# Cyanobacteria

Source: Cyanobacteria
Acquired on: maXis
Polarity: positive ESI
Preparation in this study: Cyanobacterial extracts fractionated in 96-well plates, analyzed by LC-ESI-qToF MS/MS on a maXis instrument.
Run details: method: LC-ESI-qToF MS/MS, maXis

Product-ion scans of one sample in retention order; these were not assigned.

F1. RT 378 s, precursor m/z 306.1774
306.178 / 999; 233.071 / 125; 140.058 / 71; 231.066 / 70; 183.079 / 67; 196.081 / 65; 243.100 / 65; 163.115 / 64; 228.966 / 63; 260.245 / 61; 271.205 / 61; 295.148 / 60; 233.098 / 57; 209.079 / 55.

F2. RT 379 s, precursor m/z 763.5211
763.518 / 999; 486.903 / 101; 207.072 / 80; 346.267 / 78; 489.264 / 74; 363.280 / 72; 571.174 / 72; 386.760 / 70; 222.102 / 69; 121.064 / 67; 219.129 / 67; 226.947 / 67; 248.208 / 67; 291.234 / 67.

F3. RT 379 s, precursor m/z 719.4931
719.490 / 999; 715.460 / 53; 611.780 / 48; 625.484 / 47; 337.286 / 43; 155.074 / 42; 165.098 / 42; 694.419 / 42; 571.178 / 40; 694.865 / 39; 184.080 / 37; 716.457 / 36; 291.251 / 33; 317.209 / 33.

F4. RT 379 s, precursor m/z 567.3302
567.329 / 999; 565.256 / 235; 523.231 / 151; 523.294 / 113; 521.213 / 111; 467.108 / 107; 553.503 / 96; 565.336 / 87; 239.195 / 85; 498.266 / 85; 510.079 / 83; 236.054 / 81; 501.300 / 81; 520.032 / 81.

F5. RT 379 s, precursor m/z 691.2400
691.233 / 999; 687.262 / 193; 587.225 / 178; 565.242 / 174; 542.222 / 155; 588.235 / 149; 569.208 / 133; 523.314 / 124; 547.223 / 118; 576.240 / 116; 337.282 / 112; 543.226 / 106; 270.171 / 95; 490.559 / 95.

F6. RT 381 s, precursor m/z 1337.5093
669.255 / 999; 670.254 / 417; 671.255 / 110; 670.352 / 29; 582.249 / 29; 1337.500 / 24.

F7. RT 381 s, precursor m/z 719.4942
719.491 / 999; 705.476 / 135; 179.074 / 66; 133.087 / 61; 693.334 / 61; 291.238 / 60; 620.507 / 56; 649.260 / 55; 326.279 / 53; 332.940 / 50; 655.379 / 48; 662.130 / 48; 615.536 / 47; 636.435 / 47.

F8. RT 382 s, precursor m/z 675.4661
675.466 / 999; 672.272 / 80; 583.256 / 62; 585.259 / 60; 209.121 / 52; 655.389 / 50; 233.076 / 48; 672.865 / 47; 421.294 / 46; 544.778 / 46; 596.501 / 46; 619.764 / 46; 226.950 / 44; 487.863 / 44.

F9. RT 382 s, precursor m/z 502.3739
485.346 / 999; 500.390 / 636; 486.352 / 334; 121.064 / 302; 360.202 / 277; 502.374 / 223; 247.209 / 212; 291.258 / 212; 324.369 / 212; 420.190 / 201; 156.030 / 194; 471.289 / 190; 500.338 / 187; 351.700 / 180.

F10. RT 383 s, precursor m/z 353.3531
353.353 / 999; 202.998 / 87; 315.196 / 87; 350.707 / 75; 211.187 / 73; 331.186 / 73; 323.134 / 71; 210.968 / 68; 335.185 / 68; 349.960 / 65; 158.969 / 64; 351.199 / 63; 145.016 / 61; 309.934 / 61.

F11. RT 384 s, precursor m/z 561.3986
561.394 / 999; 558.832 / 111; 350.205 / 90; 178.122 / 82; 288.922 / 73; 205.110 / 72; 558.334 / 69; 559.413 / 69; 151.093 / 66; 443.034 / 66; 458.108 / 66; 467.935 / 66; 149.014 / 63; 175.112 / 63.

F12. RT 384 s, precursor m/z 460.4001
460.400 / 999; 315.181 / 425; 337.164 / 194; 424.773 / 155; 127.038 / 133; 441.314 / 133; 149.092 / 131; 171.062 / 127; 449.748 / 122; 174.069 / 113; 267.222 / 102; 251.155 / 100; 292.298 / 98; 435.993 / 96.

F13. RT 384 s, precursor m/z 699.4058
699.406 / 999; 697.416 / 334; 301.148 / 166; 565.212 / 162; 419.193 / 122; 600.252 / 122; 288.909 / 115; 399.983 / 113; 415.249 / 113; 144.985 / 109; 430.918 / 109; 273.208 / 102; 543.192 / 102; 598.230 / 100.

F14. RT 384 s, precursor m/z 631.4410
631.436 / 999; 617.419 / 165; 349.186 / 75; 629.420 / 68; 209.119 / 65; 133.090 / 48; 247.205 / 42; 341.204 / 42; 586.705 / 42; 376.255 / 42; 609.454 / 42; 294.940 / 40; 123.119 / 39; 259.018 / 39.

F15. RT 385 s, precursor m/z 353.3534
353.352 / 999; 309.325 / 123; 193.058 / 82; 288.926 / 70; 155.064 / 68; 279.210 / 61; 284.875 / 61; 350.719 / 61; 247.151 / 60; 238.952 / 59; 264.086 / 54; 337.283 / 54; 303.109 / 53; 332.102 / 52.

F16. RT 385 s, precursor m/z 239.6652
204.118 / 999; 225.143 / 873; 154.115 / 405; 165.104 / 398; 203.114 / 356; 218.134 / 349; 159.997 / 342; 190.097 / 314; 197.026 / 314; 107.058 / 307; 162.970 / 307; 211.077 / 307; 233.042 / 307; 237.180 / 272.

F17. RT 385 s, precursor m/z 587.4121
587.414 / 999; 573.400 / 116; 305.160 / 78; 121.064 / 75; 149.092 / 64; 585.387 / 61; 363.197 / 56; 133.098 / 54; 380.319 / 54; 420.188 / 51; 583.894 / 50; 273.222 / 49; 409.227 / 49; 453.190 / 49.

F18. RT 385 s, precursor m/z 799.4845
799.476 / 999; 184.074 / 112; 500.267 / 94; 795.994 / 84; 719.380 / 74; 522.281 / 68; 207.064 / 67; 309.279 / 67; 595.811 / 67; 586.084 / 65; 788.260 / 65; 236.152 / 61; 727.418 / 61; 779.480 / 60.

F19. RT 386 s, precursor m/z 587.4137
587.411 / 999; 573.398 / 96; 585.330 / 51; 568.206 / 50; 291.235 / 40; 175.105 / 39; 315.193 / 39; 214.124 / 39; 177.118 / 38; 425.335 / 37; 491.900 / 36; 422.197 / 35; 507.172 / 32; 226.944 / 31.

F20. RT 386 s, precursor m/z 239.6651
225.144 / 999; 204.118 / 454; 218.133 / 258; 165.101 / 241; 214.124 / 237; 225.048 / 237; 140.096 / 229; 166.106 / 225; 155.116 / 216; 210.122 / 216; 157.098 / 208; 203.116 / 208; 143.071 / 200; 151.087 / 200.

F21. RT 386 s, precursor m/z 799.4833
799.482 / 999; 184.072 / 186; 728.450 / 150; 727.454 / 135; 796.537 / 116; 632.575 / 103; 590.210 / 96; 784.555 / 86; 211.083 / 85; 185.083 / 81; 291.074 / 80; 675.190 / 76; 760.107 / 76; 419.185 / 75.

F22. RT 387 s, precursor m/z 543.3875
543.385 / 999; 498.498 / 100; 341.202 / 75; 477.181 / 61; 313.235 / 49; 333.929 / 45; 529.372 / 45; 541.329 / 45; 504.433 / 44; 513.168 / 44; 184.088 / 40; 403.226 / 40; 163.092 / 38; 499.009 / 38.

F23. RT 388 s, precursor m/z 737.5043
737.505 / 999; 353.198 / 104; 377.225 / 96; 733.461 / 96; 255.161 / 83; 121.105 / 82; 574.141 / 77; 703.374 / 75; 267.099 / 74; 486.114 / 71; 645.206 / 71; 661.379 / 71; 235.129 / 69; 733.535 / 69.

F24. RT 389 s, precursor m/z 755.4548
755.454 / 999; 683.423 / 204; 752.516 / 197; 753.482 / 170; 684.460 / 122; 751.520 / 102; 696.102 / 91; 455.340 / 86; 346.284 / 78; 362.117 / 76; 591.120 / 76; 165.132 / 75; 152.108 / 73; 341.193 / 72.

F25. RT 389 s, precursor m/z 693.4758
693.474 / 999; 419.169 / 63; 415.287 / 60; 438.260 / 58; 397.276 / 56; 184.075 / 54; 371.162 / 53; 505.815 / 53; 376.245 / 52; 377.202 / 52; 177.109 / 49; 307.193 / 49; 565.269 / 49; 597.139 / 49.

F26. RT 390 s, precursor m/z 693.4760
693.476 / 999; 375.249 / 50; 232.136 / 47; 690.467 / 47; 571.598 / 38; 689.519 / 38; 207.136 / 37; 446.387 / 37; 690.912 / 37; 136.070 / 36; 323.253 / 36; 587.203 / 36; 645.878 / 34; 691.437 / 34.

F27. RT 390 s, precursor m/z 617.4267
617.419 / 999; 177.109 / 611; 165.092 / 477; 551.347 / 361; 273.218 / 300; 367.217 / 300; 149.099 / 289; 289.105 / 283; 349.182 / 272; 614.388 / 272; 387.187 / 261; 161.134 / 255; 294.199 / 255; 474.401 / 255.

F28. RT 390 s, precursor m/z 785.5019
785.500 / 999; 482.305 / 84; 673.403 / 84; 482.861 / 82; 251.130 / 77; 335.159 / 77; 416.842 / 77; 489.278 / 77; 158.962 / 75; 151.079 / 72; 280.116 / 72; 589.514 / 72; 647.376 / 72; 742.356 / 70.

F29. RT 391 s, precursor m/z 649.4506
649.452 / 999; 203.183 / 59; 567.248 / 55; 630.457 / 55; 566.252 / 54; 184.075 / 50; 226.945 / 48; 232.072 / 48; 535.226 / 47; 646.511 / 47; 346.279 / 46; 587.120 / 45; 270.253 / 44; 362.920 / 44.

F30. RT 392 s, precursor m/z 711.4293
711.427 / 999; 708.494 / 109; 707.499 / 91; 709.513 / 59; 474.376 / 55; 679.386 / 54; 707.564 / 47; 174.019 / 43; 668.276 / 43; 521.764 / 41; 407.197 / 40; 183.096 / 40; 378.227 / 39; 466.357 / 39.

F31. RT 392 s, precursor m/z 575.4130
575.411 / 999; 177.110 / 235; 247.201 / 151; 573.845 / 128; 573.401 / 125; 384.387 / 120; 448.259 / 98; 291.248 / 90; 423.204 / 89; 473.332 / 86; 573.017 / 82; 475.668 / 81; 525.165 / 81; 133.082 / 79.

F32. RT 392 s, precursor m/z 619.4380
619.437 / 999; 133.086 / 146; 617.414 / 107; 279.158 / 102; 335.253 / 89; 379.168 / 78; 184.072 / 75; 221.137 / 74; 351.115 / 74; 615.320 / 74; 443.244 / 72; 469.344 / 71; 247.201 / 70; 386.679 / 67.

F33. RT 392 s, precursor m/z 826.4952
826.493 / 999; 184.069 / 232; 824.582 / 216; 293.180 / 213; 764.509 / 180; 420.201 / 171; 558.717 / 168; 362.940 / 158; 212.984 / 155; 348.046 / 155; 163.108 / 151; 226.946 / 151; 241.253 / 151; 297.218 / 151.

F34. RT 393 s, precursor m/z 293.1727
293.172 / 999; 291.193 / 103; 181.046 / 101; 160.133 / 57; 251.238 / 57; 220.936 / 50; 189.131 / 45; 203.964 / 45; 193.045 / 44; 219.097 / 44; 234.114 / 44; 291.165 / 44; 273.220 / 43; 287.157 / 43.

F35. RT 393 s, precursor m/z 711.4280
711.427 / 999; 707.484 / 210; 371.163 / 106; 708.489 / 90; 441.305 / 87; 332.913 / 73; 250.180 / 70; 506.887 / 69; 377.195 / 66; 593.213 / 66; 385.183 / 65; 159.138 / 64; 516.320 / 64; 662.912 / 62.

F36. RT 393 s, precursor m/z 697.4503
697.449 / 999; 695.409 / 58; 694.482 / 52; 158.972 / 50; 199.139 / 49; 300.172 / 47; 589.303 / 43; 174.059 / 43; 324.130 / 43; 173.131 / 42; 209.128 / 42; 520.166 / 41; 253.895 / 40; 344.078 / 40.

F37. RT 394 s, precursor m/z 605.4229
605.422 / 999; 200.947 / 30; 346.196 / 30; 351.228 / 30; 534.247 / 30; 603.480 / 28; 367.881 / 28; 497.349 / 26; 369.253 / 26; 332.245 / 25; 347.186 / 25; 340.243 / 24; 347.271 / 24; 196.941 / 24.

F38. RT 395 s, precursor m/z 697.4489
697.449 / 999; 608.131 / 47; 362.080 / 45; 611.723 / 40; 430.126 / 39; 560.889 / 36; 316.184 / 35; 608.774 / 34; 306.351 / 33; 307.194 / 33; 480.808 / 32; 158.964 / 31; 394.169 / 31; 611.339 / 31.

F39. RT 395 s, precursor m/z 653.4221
653.422 / 999; 650.450 / 93; 236.147 / 90; 569.285 / 62; 566.262 / 61; 649.469 / 61; 547.366 / 60; 226.961 / 57; 651.249 / 55; 182.069 / 53; 593.528 / 53; 584.175 / 48; 543.258 / 47; 637.269 / 47.

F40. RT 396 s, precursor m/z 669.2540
667.400 / 999; 669.256 / 717; 583.241 / 170; 582.246 / 163; 567.221 / 149; 554.247 / 139; 523.229 / 112; 553.242 / 98; 568.221 / 79; 537.243 / 69; 349.046 / 56; 555.253 / 54; 517.196 / 52; 634.913 / 51.

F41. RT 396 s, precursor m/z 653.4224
653.421 / 999; 651.488 / 63; 651.238 / 55; 236.143 / 53; 643.859 / 47; 613.960 / 44; 148.083 / 42; 331.194 / 42; 586.264 / 41; 140.958 / 40; 483.202 / 40; 651.426 / 40; 455.023 / 38; 325.267 / 38.

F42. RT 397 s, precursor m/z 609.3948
609.395 / 999; 606.420 / 152; 135.083 / 64; 245.110 / 64; 527.167 / 64; 551.873 / 63; 545.274 / 62; 456.215 / 60; 169.102 / 59; 344.267 / 59; 607.509 / 59; 607.862 / 59; 336.930 / 56; 256.154 / 52.

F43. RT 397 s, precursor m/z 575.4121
575.411 / 999; 573.383 / 124; 557.018 / 101; 573.427 / 99; 131.073 / 94; 377.229 / 91; 223.074 / 88; 250.964 / 83; 444.256 / 79; 573.819 / 79; 177.115 / 78; 517.733 / 78; 541.846 / 74; 334.196 / 73.

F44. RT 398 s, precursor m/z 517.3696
517.371 / 999; 515.305 / 27; 233.075 / 19; 514.820 / 18; 419.187 / 16; 514.650 / 16; 125.095 / 15; 515.382 / 15; 251.100 / 14; 515.847 / 13; 160.925 / 13; 507.498 / 13; 158.068 / 13; 379.123 / 13.

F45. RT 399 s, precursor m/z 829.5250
829.529 / 999; 125.066 / 137; 827.517 / 108; 702.903 / 107; 826.510 / 95; 704.392 / 88; 510.159 / 85; 597.370 / 79; 801.995 / 79; 193.123 / 78; 583.253 / 78; 623.380 / 78; 766.936 / 78; 559.233 / 76.

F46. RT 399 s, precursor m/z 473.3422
473.345 / 999; 470.789 / 113; 470.283 / 93; 471.795 / 51; 305.089 / 48; 429.199 / 45; 383.171 / 42; 145.101 / 41; 290.137 / 41; 351.126 / 41; 269.127 / 40; 345.409 / 36; 441.313 / 36; 145.123 / 35.

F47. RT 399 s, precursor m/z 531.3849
531.383 / 999; 529.375 / 147; 177.113 / 81; 403.240 / 74; 139.077 / 72; 261.150 / 72; 529.810 / 70; 132.101 / 69; 404.243 / 66; 529.234 / 66; 289.188 / 65; 367.306 / 65; 433.257 / 65; 147.078 / 63.

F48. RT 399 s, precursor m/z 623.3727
623.374 / 999; 620.439 / 146; 621.442 / 92; 171.999 / 55; 620.512 / 53; 220.943 / 51; 542.245 / 50; 213.067 / 48; 510.258 / 48; 541.175 / 47; 354.035 / 46; 472.451 / 45; 528.369 / 45; 154.056 / 43.

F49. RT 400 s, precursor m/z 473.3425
473.344 / 999; 470.787 / 118; 470.281 / 96; 471.287 / 65; 272.086 / 21; 471.781 / 21; 425.674 / 21; 441.761 / 20; 165.169 / 19; 166.090 / 19; 361.245 / 19; 419.237 / 19; 468.140 / 19; 282.905 / 18.

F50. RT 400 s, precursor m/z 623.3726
623.375 / 999; 620.440 / 133; 457.809 / 64; 478.469 / 63; 619.429 / 62; 301.164 / 54; 436.959 / 53; 321.661 / 52; 402.112 / 52; 331.177 / 51; 406.400 / 50; 511.252 / 50; 155.068 / 47; 227.116 / 47.

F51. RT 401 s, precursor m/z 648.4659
648.466 / 999; 532.677 / 364; 283.079 / 352; 444.899 / 327; 484.162 / 327; 553.217 / 327; 569.733 / 327; 136.115 / 320; 393.132 / 320; 514.262 / 320; 261.221 / 308; 490.228 / 308; 233.145 / 302; 288.854 / 289.

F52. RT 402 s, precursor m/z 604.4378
604.439 / 999; 587.413 / 508; 266.074 / 475; 583.359 / 466; 271.157 / 458; 602.413 / 441; 184.078 / 425; 593.801 / 425; 602.366 / 416; 213.139 / 400; 505.304 / 400; 159.075 / 383; 334.239 / 383; 332.250 / 375.

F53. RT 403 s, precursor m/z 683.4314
683.433 / 999; 582.249 / 238; 567.230 / 163; 553.239 / 156; 583.254 / 134; 533.219 / 73; 584.244 / 65; 680.394 / 63; 539.217 / 61; 622.129 / 59; 680.274 / 52; 391.205 / 51; 488.871 / 51; 132.057 / 50.

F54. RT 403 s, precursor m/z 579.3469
579.351 / 999; 576.418 / 190; 235.132 / 96; 577.109 / 92; 362.718 / 72; 384.360 / 72; 489.354 / 72; 259.093 / 69; 473.350 / 69; 234.155 / 67; 383.179 / 64; 475.258 / 60; 177.115 / 59; 288.931 / 59.

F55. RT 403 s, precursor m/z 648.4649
648.473 / 999; 366.302 / 506; 367.294 / 506; 305.242 / 479; 305.209 / 417; 308.218 / 370; 204.935 / 329; 261.228 / 329; 556.746 / 322; 606.206 / 322; 526.308 / 308; 290.815 / 301; 377.285 / 294; 385.183 / 294.

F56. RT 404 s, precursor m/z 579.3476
579.349 / 999; 576.417 / 135; 575.362 / 78; 311.142 / 77; 577.426 / 65; 491.357 / 62; 545.224 / 60; 58.918 / 59; 489.359 / 59; 490.357 / 59; 239.105 / 54; 235.127 / 49; 296.359 / 49; 504.227 / 49.

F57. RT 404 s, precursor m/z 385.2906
385.292 / 999; 343.032 / 52; 370.284 / 52; 351.181 / 45; 171.082 / 44; 187.087 / 42; 302.896 / 41; 124.002 / 40; 175.080 / 40; 195.144 / 40; 254.918 / 40; 129.088 / 39; 191.176 / 37; 263.135 / 37.

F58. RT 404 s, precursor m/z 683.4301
683.434 / 999; 567.226 / 175; 583.254 / 141; 582.249 / 140; 553.241 / 115; 255.207 / 100; 661.409 / 97; 111.045 / 92; 554.249 / 91; 681.246 / 88; 303.210 / 86; 492.195 / 83; 509.212 / 83; 455.284 / 77.

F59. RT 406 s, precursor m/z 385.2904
385.291 / 999; 305.204 / 108; 293.110 / 85; 255.143 / 77; 305.235 / 72; 344.117 / 72; 272.921 / 66; 380.166 / 64; 126.031 / 63; 349.284 / 63; 355.070 / 63; 160.061 / 61; 335.172 / 61; 207.029 / 58.

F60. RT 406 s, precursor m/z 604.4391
604.445 / 999; 587.408 / 710; 602.386 / 598; 602.337 / 588; 477.374 / 523; 326.267 / 476; 588.425 / 476; 288.147 / 467; 461.431 / 467; 347.169 / 458; 385.199 / 439; 535.847 / 430; 469.170 / 420; 565.841 / 420.

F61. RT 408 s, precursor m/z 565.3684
565.370 / 999; 282.278 / 48; 563.351 / 35; 494.268 / 32; 421.240 / 18; 425.211 / 18; 226.947 / 16; 303.149 / 16; 479.246 / 15; 385.176 / 15; 297.243 / 14; 380.108 / 14; 562.344 / 14; 535.621 / 13.

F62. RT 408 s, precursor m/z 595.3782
595.380 / 999; 253.104 / 161; 390.670 / 95; 504.267 / 95; 285.035 / 87; 189.833 / 83; 130.084 / 74; 192.181 / 70; 237.112 / 70; 593.294 / 70; 319.925 / 68; 590.838 / 68; 557.249 / 67; 171.116 / 65.

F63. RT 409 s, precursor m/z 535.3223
535.323 / 999; 533.384 / 204; 533.349 / 133; 532.390 / 111; 227.130 / 91; 505.429 / 78; 533.284 / 71; 301.219 / 67; 519.487 / 67; 426.187 / 64; 169.048 / 63; 453.231 / 63; 424.866 / 62; 193.123 / 60.

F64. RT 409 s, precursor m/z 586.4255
586.429 / 999; 529.376 / 45; 196.132 / 42; 257.255 / 42; 185.119 / 41; 582.370 / 40; 510.061 / 39; 263.119 / 37; 289.029 / 37; 140.081 / 35; 142.158 / 35; 230.041 / 35; 293.130 / 35; 583.361 / 35.

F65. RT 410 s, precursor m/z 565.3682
565.371 / 999; 282.281 / 78; 563.374 / 44; 563.357 / 37; 494.262 / 37; 421.247 / 33; 362.932 / 32; 155.065 / 30; 479.234 / 29; 323.140 / 26; 562.866 / 25; 177.113 / 24; 562.416 / 24; 239.147 / 23.

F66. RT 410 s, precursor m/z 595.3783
595.381 / 999; 505.795 / 111; 205.100 / 82; 282.949 / 81; 534.745 / 81; 339.250 / 75; 590.180 / 75; 587.342 / 73; 359.202 / 72; 236.159 / 66; 384.465 / 66; 453.790 / 66; 504.905 / 66; 531.805 / 66.

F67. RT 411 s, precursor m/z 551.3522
551.354 / 999; 527.989 / 107; 418.886 / 106; 532.199 / 83; 548.331 / 78; 486.877 / 76; 227.129 / 68; 512.846 / 68; 155.070 / 67; 527.281 / 67; 287.159 / 65; 517.344 / 64; 538.267 / 63; 339.114 / 62.

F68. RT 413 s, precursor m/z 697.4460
697.447 / 999; 695.426 / 188; 424.896 / 56; 693.488 / 56; 288.923 / 51; 362.926 / 42; 694.491 / 42; 313.142 / 39; 199.092 / 37; 405.226 / 37; 694.834 / 37; 343.176 / 34; 226.952 / 33; 280.154 / 33.

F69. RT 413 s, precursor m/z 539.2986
539.302 / 999; 507.275 / 542; 489.496 / 365; 452.249 / 223; 188.070 / 204; 520.417 / 191; 434.250 / 187; 226.964 / 174; 351.083 / 174; 399.669 / 171; 428.199 / 171; 261.225 / 168; 480.469 / 158; 150.967 / 155.

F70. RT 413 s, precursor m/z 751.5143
751.514 / 999; 749.527 / 115; 748.503 / 109; 497.320 / 105; 727.064 / 105; 168.110 / 99; 428.870 / 95; 633.872 / 92; 262.251 / 90; 591.302 / 90; 139.114 / 88; 158.960 / 88; 302.924 / 86; 316.224 / 86.

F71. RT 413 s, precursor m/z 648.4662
648.469 / 999; 305.244 / 537; 632.433 / 440; 197.095 / 432; 567.275 / 403; 259.116 / 395; 579.416 / 395; 230.104 / 380; 157.086 / 365; 199.075 / 358; 340.207 / 358; 356.849 / 343; 575.151 / 343; 448.903 / 336.

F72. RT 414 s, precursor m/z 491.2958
491.299 / 999; 169.047 / 123; 489.369 / 104; 449.278 / 101; 424.179 / 94; 283.287 / 90; 466.707 / 89; 471.210 / 89; 188.106 / 84; 445.238 / 80; 489.326 / 80; 197.137 / 79; 136.917 / 77; 110.048 / 75.

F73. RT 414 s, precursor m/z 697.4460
697.448 / 999; 695.429 / 205; 662.698 / 132; 251.141 / 118; 561.239 / 108; 158.965 / 106; 133.983 / 102; 563.783 / 102; 694.469 / 100; 544.160 / 99; 693.910 / 99; 220.937 / 97; 220.127 / 93; 372.294 / 89.

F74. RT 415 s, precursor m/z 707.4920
707.489 / 999; 705.429 / 133; 406.878 / 104; 705.260 / 104; 551.411 / 103; 314.277 / 95; 329.090 / 95; 477.340 / 90; 125.095 / 88; 596.762 / 88; 283.166 / 86; 371.156 / 86; 332.953 / 83; 509.234 / 83.

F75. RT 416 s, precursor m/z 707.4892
707.489 / 999; 156.892 / 71; 424.135 / 71; 341.220 / 67; 609.241 / 66; 175.111 / 65; 349.227 / 65; 648.179 / 65; 687.107 / 65; 379.114 / 63; 601.803 / 63; 620.977 / 62; 121.061 / 60; 349.172 / 60.

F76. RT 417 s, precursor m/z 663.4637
663.462 / 999; 478.003 / 73; 121.904 / 67; 457.672 / 64; 147.078 / 63; 661.269 / 63; 483.373 / 62; 490.236 / 62; 184.067 / 58; 225.121 / 58; 178.115 / 55; 327.227 / 55; 345.986 / 55; 603.376 / 54.

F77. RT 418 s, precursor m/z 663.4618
663.465 / 999; 661.259 / 45; 226.955 / 44; 552.879 / 44; 59.031 / 43; 550.462 / 43; 642.518 / 43; 147.080 / 42; 661.384 / 42; 549.655 / 40; 632.339 / 40; 270.225 / 39; 562.748 / 39; 300.056 / 38.

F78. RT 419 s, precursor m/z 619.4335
619.439 / 999; 616.009 / 69; 492.220 / 67; 559.312 / 66; 287.313 / 64; 394.870 / 64; 535.224 / 64; 603.435 / 57; 169.164 / 56; 324.378 / 56; 313.279 / 54; 437.227 / 54; 493.117 / 54; 616.421 / 54.

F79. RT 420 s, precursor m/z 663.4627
663.468 / 999; 184.072 / 111; 293.078 / 101; 439.208 / 79; 522.238 / 72; 661.276 / 71; 226.946 / 68; 284.265 / 67; 626.752 / 67; 644.208 / 64; 591.073 / 61; 648.862 / 61; 353.910 / 59; 533.898 / 59.

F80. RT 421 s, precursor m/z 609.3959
609.397 / 999; 607.375 / 179; 371.226 / 90; 564.012 / 82; 432.287 / 72; 607.326 / 72; 231.149 / 70; 606.420 / 70; 531.977 / 69; 392.310 / 68; 403.651 / 68; 498.201 / 67; 237.074 / 65; 110.069 / 64.

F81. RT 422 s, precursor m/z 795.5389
795.543 / 999; 226.958 / 141; 675.962 / 100; 208.068 / 97; 515.257 / 97; 619.770 / 95; 639.190 / 95; 720.577 / 93; 749.263 / 91; 173.083 / 89; 791.460 / 89; 157.071 / 87; 227.956 / 87; 387.998 / 87.

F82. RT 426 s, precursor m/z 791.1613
791.157 / 999; 315.190 / 228; 738.456 / 150; 73.915 / 111; 193.039 / 109; 404.094 / 98; 499.155 / 96; 301.165 / 94; 239.241 / 90; 284.150 / 88; 118.972 / 85; 181.063 / 85; 367.003 / 85; 544.198 / 85.

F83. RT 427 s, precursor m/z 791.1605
791.159 / 999; 376.318 / 83; 413.062 / 61; 315.188 / 53; 726.437 / 50; 788.718 / 48; 375.306 / 47; 669.355 / 46; 132.040 / 45; 208.119 / 43; 302.073 / 43; 726.476 / 43; 308.216 / 42; 129.130 / 41.

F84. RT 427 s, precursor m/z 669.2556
669.252 / 999; 667.437 / 821; 582.244 / 691; 583.247 / 255; 539.224 / 215; 540.228 / 160; 584.253 / 158; 667.501 / 133; 523.235 / 124; 315.190 / 117; 665.946 / 109; 582.875 / 103; 532.214 / 102; 660.826 / 100.

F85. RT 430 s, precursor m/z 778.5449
425.214 / 999; 376.321 / 975; 426.215 / 237; 377.322 / 215; 365.194 / 210; 711.462 / 131; 511.287 / 113; 370.162 / 107; 369.156 / 97; 500.259 / 93; 594.249 / 88; 474.410 / 87; 221.149 / 83; 426.177 / 77.

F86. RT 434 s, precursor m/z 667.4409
667.438 / 999; 582.254 / 156; 589.432 / 83; 483.369 / 66; 664.475 / 61; 493.287 / 55; 568.258 / 55; 199.149 / 53; 308.226 / 51; 534.224 / 51; 495.246 / 48; 311.305 / 46; 314.275 / 46; 188.100 / 45.

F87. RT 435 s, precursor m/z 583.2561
583.254 / 999; 568.233 / 278; 580.396 / 197; 539.220 / 194; 581.313 / 183; 501.372 / 151; 581.383 / 81; 421.245 / 78; 502.379 / 77; 540.237 / 71; 550.217 / 71; 525.251 / 67; 554.246 / 67; 505.238 / 66.

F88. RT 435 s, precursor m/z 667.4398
667.439 / 999; 582.241 / 111; 583.251 / 104; 270.168 / 88; 161.114 / 81; 665.479 / 76; 650.336 / 70; 512.321 / 69; 210.125 / 65; 156.102 / 64; 312.162 / 63; 315.186 / 60; 319.130 / 60; 519.226 / 60.

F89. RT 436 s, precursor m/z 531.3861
531.387 / 999; 487.014 / 119; 401.104 / 117; 497.272 / 110; 273.113 / 106; 137.105 / 104; 528.822 / 104; 222.005 / 99; 357.144 / 99; 507.289 / 97; 232.126 / 95; 439.281 / 95; 467.101 / 93; 158.102 / 91.

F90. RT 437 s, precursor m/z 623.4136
623.415 / 999; 620.446 / 91; 621.462 / 90; 545.406 / 76; 259.117 / 73; 461.304 / 73; 268.138 / 71; 502.233 / 71; 596.322 / 68; 589.302 / 66; 288.933 / 64; 310.183 / 63; 333.032 / 63; 375.206 / 63.

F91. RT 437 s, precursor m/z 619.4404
619.435 / 999; 226.947 / 376; 499.547 / 285; 535.362 / 285; 147.116 / 269; 200.108 / 269; 355.172 / 263; 615.823 / 263; 616.384 / 258; 474.328 / 252; 576.862 / 252; 127.015 / 242; 372.782 / 231; 184.072 / 220.
